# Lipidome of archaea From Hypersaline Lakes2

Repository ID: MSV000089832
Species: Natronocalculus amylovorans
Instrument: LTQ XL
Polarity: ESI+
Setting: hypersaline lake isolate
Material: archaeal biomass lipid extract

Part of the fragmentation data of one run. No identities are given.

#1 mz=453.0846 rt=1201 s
          MZ    abundance
      97.131          856
      99.010         2673
     111.095         1038
     113.098          550
     125.108          641
     126.944         1361
     141.031          535
     153.181          336
     155.012         1035
     169.063          308
     172.976        10000
     174.041          341
     183.022          382
     197.041          361
     337.113          477
     355.051         8584
     356.235         1420
     435.218          691

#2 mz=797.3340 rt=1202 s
          MZ    abundance
     172.997          392
     343.120          458
     345.209          540
     355.173          508
     401.216          635
     453.106        10000
     454.112         1858
     591.075          453
     685.121          302
     699.336         1384
     700.408          725
     741.245          391

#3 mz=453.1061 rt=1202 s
          MZ    abundance
      97.104          791
      98.904         2172
     111.145          924
     113.084          625
     125.140          862
     127.060          660
     140.928          656
     153.050          371
     154.987         1097
     169.042          442
     172.965         7188
     183.068          443
     355.092        10000
     356.157         1617
     435.171          374

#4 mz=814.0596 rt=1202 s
          MZ    abundance
     453.142          595
     473.036          492
     475.241         1180
     537.111         1141
     538.235          329
     539.149         3589
     540.248         1048
     794.112          438
     795.293         4937
     796.406         4443
     797.237        10000

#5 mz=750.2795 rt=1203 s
          MZ    abundance
     366.169          458
     368.259        10000
     473.188          326
     475.089         2260
     476.246          555
     731.177          483
     733.159         6709
     748.290         1179

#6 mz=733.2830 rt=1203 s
          MZ    abundance
     155.041          330
     168.932          350
     173.037          640
     183.117          319
     196.976          432
     210.897          356
     337.168          435
     339.013         3494
     340.204          652
     355.079         1222
     357.094         8262
     358.158         1573
     435.205         1030
     453.078        10000
     454.047         1919
     635.135          718

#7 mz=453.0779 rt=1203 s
          MZ    abundance
      97.077         1111
      99.043         3159
     111.116         1786
     113.083          754
     125.016          759
     127.139          804
     139.056          533
     141.095         1085
     153.136          382
     154.804          996
     166.847          343
     169.114          609
     172.920        10000
     174.122          305
     182.813          539
     196.882          407
     211.102          337
     223.152          425
     355.001         8203
     356.148         1910
     435.145          450

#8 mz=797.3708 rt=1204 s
          MZ    abundance
     172.978          304
     343.178          363
     345.166          515
     355.064          364
     401.276          501
     453.067        10000
     454.134         1935
     591.085          362
     647.132          311
     699.419         1398
     700.327          721
     741.143          542

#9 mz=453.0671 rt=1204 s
          MZ    abundance
      97.072          850
      98.957         2196
     111.091         1149
     113.139          682
     124.963          735
     127.165          526
     138.996          527
     140.991          429
     155.022         1242
     167.040          350
     169.062          518
     172.888         8149
     183.015          656
     196.988          493
     355.023        10000
     356.166         2058
     435.126          403

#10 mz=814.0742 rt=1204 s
          MZ    abundance
     453.202          530
     473.199          349
     475.089         1174
     537.216          941
     538.408          634
     539.110         3801
     540.123          989
     794.174          314
     795.273         4424
     796.497         5103
     797.261        10000
     811.291          543

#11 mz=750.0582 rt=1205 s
          MZ    abundance
     194.934          314
     366.306          984
     367.012          381
     368.283         9443
     384.225          362
     453.157          487
     454.123          389
     473.176          565
     475.111         5054
     476.198         1118
     662.896          403
     672.456          542
     713.353          475
     731.250         1459
     732.477         2056
     733.196        10000
     734.313          380
     748.341         2585

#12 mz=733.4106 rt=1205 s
          MZ    abundance
     154.957          350
     172.995          374
     182.915          345
     197.089          326
     337.202          475
     339.036         3071
     340.165          615
     355.060          961
     357.070         8418
     358.265         1581
     435.149         1100
     436.287          314
     453.011        10000
     454.194         2458
     635.164          603

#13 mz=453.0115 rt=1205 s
          MZ    abundance
      97.075          932
      99.044         2073
     111.061         1676
     113.095          787
     125.068         1096
     127.032          712
     138.918          535
     141.019          457
     152.917          731
     154.872         1749
     167.026          631
     172.963        10000
     174.008          691
     182.984          424
     355.013         9341
     356.176         1299
     435.221          714

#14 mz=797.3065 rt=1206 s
          MZ    abundance
     173.066          374
     343.151          409
     345.223          439
     355.129          428
     401.212          456
     453.159        10000
     454.099         1469
     591.116          355
     699.366         1353
     700.411          545
     741.255          473

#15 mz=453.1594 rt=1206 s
          MZ    abundance
      97.014          722
      99.016         2542
     111.126         1031
     112.955          858
     125.030          874
     127.085          826
     138.990          425
     141.148          320
     152.972          540
     154.988         1254
     168.997          384
     172.962         8198
     182.927          539
     197.059          435
     355.080        10000
     356.117         1412
     435.201          538

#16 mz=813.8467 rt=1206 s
          MZ    abundance
     428.041          311
     453.027          681
     473.174          825
     475.234         1274
     537.176         2034
     538.422         1412
     539.167         4331
     540.183         1913
     735.383          519
     794.068          551
     795.198        10000
     796.286         5234
     797.270         8408
     811.312          871

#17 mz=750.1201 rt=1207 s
          MZ    abundance
     366.023          596
     367.093          373
     368.196        10000
     406.102          415
     473.229          664
     475.193         4045
     476.159         1002
     663.151          473
     671.357          561
     731.023          695
     732.038          999
     733.190         8057
     748.244         1316

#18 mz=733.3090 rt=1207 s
          MZ    abundance
     172.962          468
     337.295          322
     339.023         3003
     340.200          670
     355.096         1132
     357.120         8672
     358.256         1698
     435.224         1219
     453.079        10000
     454.064         2096
     635.145          727

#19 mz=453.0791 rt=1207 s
          MZ    abundance
      97.067         1558
      98.989         2458
     111.091         1165
     112.918          962
     125.021          934
     127.118          422
     140.932          638
     155.061          562
     168.893          437
     172.983        10000
     183.055          359
     196.903          749
     354.974         9819
     356.089         1852
     435.118          543

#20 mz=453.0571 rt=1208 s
          MZ    abundance
      97.077          791
      99.087         1934
     111.130         1198
     113.096          518
     125.086          815
     127.146          498
     139.037          530
     141.129          517
     153.072          351
     154.902         1528
     168.975          513
     172.932         7964
     182.954          534
     197.072          525
     355.050        10000
     356.192         2046
     435.197          437

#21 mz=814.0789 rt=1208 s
          MZ    abundance
     453.172          502
     473.141          399
     475.206          870
     537.131         1039
     538.095          376
     539.099         3220
     540.284          908
     541.164          348
     795.212         4138
     796.247         3052
     797.222        10000
     811.322          438

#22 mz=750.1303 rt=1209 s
          MZ    abundance
     366.134          404
     367.327          473
     368.250        10000
     406.253          763
     453.228          420
     473.218          975
     475.081         4355
     476.169         1354
     671.388          344
     730.430          445
     731.238          930
     732.064          591
     733.217         7593
     734.090          428
     748.315         1744

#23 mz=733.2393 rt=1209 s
          MZ    abundance
     154.931          462
     168.978          429
     172.876          562
     183.038          315
     210.931          304
     337.115          454
     339.079         3533
     340.130          614
     355.039          947
     357.110         8940
     358.164         1765
     435.070         1228
     453.065        10000
     454.171         2207
     635.198          545
     636.257          310

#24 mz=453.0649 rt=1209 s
          MZ    abundance
      97.092          750
      99.022         2323
     113.132          479
     125.119         1306
     126.068          337
     127.039          558
     138.998          568
     141.096          508
     153.033          433
     155.010         1385
     167.037          356
     169.087          315
     172.978        10000
     183.063          393
     196.875          780
     355.067         8169
     356.221         1556
     434.903          355

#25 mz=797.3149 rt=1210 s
          MZ    abundance
     172.977          341
     343.116          393
     345.229          526
     355.127          441
     401.231          547
     453.016        10000
     454.129         1785
     591.122          408
     699.275         1383
     700.476          603
     741.210          457

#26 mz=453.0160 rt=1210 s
          MZ    abundance
      97.095          697
      98.969         1910
     111.065         1127
     113.057          482
     125.007          966
     127.133          569
     139.071          580
     153.061          387
     154.983         1356
     166.973          363
     169.043          408
     172.951         7886
     183.119          412
     196.894          466
     355.024        10000
     356.140         1486
     435.112          493

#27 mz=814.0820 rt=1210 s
          MZ    abundance
     453.208          366
     473.166          470
     475.198          757
     537.075         1216
     538.041          457
     539.189         3301
     540.161          815
     541.184          392
     735.409          301
     794.593          843
     795.294         3086
     796.253         3284
     797.259        10000
     811.257          510

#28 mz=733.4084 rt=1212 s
          MZ    abundance
     168.873          327
     172.944          537
     197.091          387
     339.104         2820
     340.214          612
     355.037          825
     357.087         8809
     358.239         1423
     435.106         1061
     453.024        10000
     454.153         2006
     635.140          631

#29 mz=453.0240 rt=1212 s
          MZ    abundance
      96.970         1027
      98.963         2717
     111.026         1870
     113.007          742
     125.070          870
     127.076          428
     139.149          695
     140.897         1411
     153.087          536
     154.919         1406
     169.043          540
     172.961         9937
     182.919          346
     196.900          318
     211.016          352
     355.014        10000
     356.062         1815
     435.218          944

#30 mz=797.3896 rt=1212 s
          MZ    abundance
     172.944          382
     343.257          354
     345.243          541
     355.084          462
     401.253          438
     453.121        10000
     454.153         1781
     591.047          380
     699.345         1412
     700.358          618
     741.162          464
